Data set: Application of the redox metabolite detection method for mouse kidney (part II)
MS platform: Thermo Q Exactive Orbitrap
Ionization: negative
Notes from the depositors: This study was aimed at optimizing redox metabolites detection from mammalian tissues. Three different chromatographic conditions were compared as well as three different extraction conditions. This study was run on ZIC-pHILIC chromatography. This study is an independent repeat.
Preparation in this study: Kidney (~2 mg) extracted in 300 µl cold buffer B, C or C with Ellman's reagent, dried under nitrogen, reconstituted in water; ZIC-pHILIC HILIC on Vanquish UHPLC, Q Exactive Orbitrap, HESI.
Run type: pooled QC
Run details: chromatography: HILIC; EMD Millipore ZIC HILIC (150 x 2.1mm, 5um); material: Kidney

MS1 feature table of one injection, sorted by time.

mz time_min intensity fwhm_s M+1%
393.085 5.63 3.0e5 16 24
295.885 5.63 2.1e5 16 -
257.089 5.63 2.0e5 13 -
458.903 5.63 1.7e5 24 -
297.883 5.63 1.6e5 16 -
224.011 5.63 1.2e5 24 -
256.020 5.63 8.7e4 22 -
182.989 5.63 7.7e4 24 -
354.141 5.66 1.6e5 10 23
143.035 5.66 1.2e5 21 -
287.008 5.68 8.3e4 15 -
269.126 5.68 1.8e5 26 -
367.990 5.68 1.4e5 22 -
193.063 5.68 1.1e5 7 -
158.127 5.71 1.1e5 157 -
236.005 5.73 8.4e5 27 -
155.002 5.73 6.5e5 18 -
253.032 5.73 1.9e5 15 -
213.186 5.73 8.3e4 16 -
330.070 5.75 1.6e5 16 -
329.048 5.76 1.4e5 16 -
175.019 5.76 1.2e5 121 -
459.601 5.76 8.1e4 11 -
150.002 5.78 2.0e5 31 -
197.031 5.78 1.6e5 25 -
415.009 5.78 8.8e4 12 -
230.010 5.81 4.0e5 31 17
255.019 5.81 3.0e5 19 -
165.997 5.81 1.5e5 24 -
117.056 5.81 7.9e4 7 -
123.999 5.83 2.2e5 56 -
470.111 5.83 1.4e5 22 -
158.119 5.83 1.1e5 19 -
543.140 5.83 1.0e5 16 26
116.072 5.85 8.2e5 6 -
86.000 5.85 9.5e4 31 -
334.078 5.88 2.2e5 19 14
321.001 5.88 1.2e5 24 -
141.017 5.88 8.9e4 18 -
405.171 5.88 8.0e4 14 -
231.099 5.90 1.0e5 17 -
116.035 5.90 7.3e5 19 -
155.002 5.90 6.9e5 12 -
352.089 5.90 4.7e5 15 15
355.052 5.90 4.3e5 13 17
275.004 5.90 2.7e5 32 -
241.020 5.90 1.8e5 32 15
177.041 5.90 1.3e5 28 -
193.009 5.90 8.7e4 25 -
169.087 5.90 7.6e4 22 -
163.025 5.93 4.5e5 58 -
196.073 5.93 2.7e5 13 -
470.190 5.93 2.6e5 16 19
378.988 5.93 2.2e5 9 19
452.592 5.93 1.5e5 7 -
244.008 5.93 1.1e5 7 -
467.087 5.93 1.1e5 4 -
307.066 5.93 8.0e4 16 -
412.056 5.93 7.9e4 8 -
291.008 5.95 7.8e4 10 -
217.083 5.95 5.3e5 10 -
176.093 5.95 3.9e5 10 -
417.007 5.95 3.0e5 7 21
142.015 5.95 2.4e5 12 -
275.996 5.95 2.1e5 31 -
418.099 5.95 1.9e5 8 25
267.085 5.95 1.9e5 16 -
202.109 5.95 1.7e5 34 -
135.036 5.95 1.5e5 7 -
331.072 5.95 1.4e5 8 -
277.050 5.95 1.3e5 6 -
287.997 5.95 1.2e5 3 -
322.115 5.95 1.1e5 9 -
230.115 5.95 1.1e5 12 -
74.025 5.95 9.5e4 27 -
347.037 5.97 2.2e5 6 15
281.114 5.97 8.6e4 16 -
396.116 5.98 8.4e5 7 18
155.010 5.98 7.0e5 9 -
150.017 5.98 3.6e5 10 -
557.138 5.98 2.9e5 22 -
133.014 5.98 1.9e5 24 -
120.038 5.98 1.7e5 6 -
139.999 5.98 1.5e5 9 -
160.098 5.98 1.0e5 21 -
323.038 5.98 7.6e4 4 -
273.073 5.98 7.6e4 6 -
202.029 6.00 8.9e5 87 -
136.028 6.00 4.4e5 18 -
268.070 6.00 4.3e5 19 -
351.056 6.00 4.0e5 22 -
137.024 6.00 4.0e5 12 -
147.066 6.00 3.5e5 9 -
406.135 6.00 3.2e5 15 -
424.579 6.00 1.7e5 10 47
305.030 6.00 1.6e5 22 -
139.051 6.00 1.4e5 9 -
184.098 6.00 1.4e5 16 -
129.032 6.00 1.4e5 12 -
130.931 6.00 1.2e5 12 -
